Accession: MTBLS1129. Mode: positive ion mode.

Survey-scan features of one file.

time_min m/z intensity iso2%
10.60 836.611 4.5e4 27
10.60 723.493 3.1e4 -
10.60 794.593 2.8e4 -
10.60 832.582 2.7e4 -
10.60 393.210 2.1e4 -
10.60 828.550 2.0e4 -
10.60 309.088 1.9e4 -
10.60 140.994 1.6e4 -
10.60 793.583 1.5e4 -
10.60 964.536 1.4e4 -
10.60 311.086 8.4e3 -
10.60 740.560 6.9e3 -
10.60 884.604 5.7e3 -
10.60 729.582 5.1e3 -
10.60 806.569 5.5e4 -
10.60 844.532 4.3e4 -
10.60 344.875 4.2e4 -
10.60 474.833 3.2e4 -
10.60 779.557 3.1e4 -
10.60 198.938 3.0e4 -
10.60 870.552 2.6e4 -
10.60 494.809 2.5e4 -
10.60 793.071 2.5e4 -
10.60 754.541 1.9e4 -
10.60 750.535 1.8e4 -
10.60 404.786 1.6e4 -
10.60 805.570 1.4e4 -
10.60 830.568 1.3e4 -
10.60 492.808 1.2e4 -
10.60 776.552 1.1e4 -
10.60 896.547 1.1e4 -
10.60 818.599 9.9e3 -
10.60 234.883 9.3e3 -
10.60 502.292 7.1e3 -
10.60 401.283 6.0e3 -
10.61 700.523 5.1e4 -
10.61 772.616 4.5e4 67
10.61 752.558 4.0e4 -
10.61 464.747 3.7e4 -
10.61 391.774 3.7e4 -
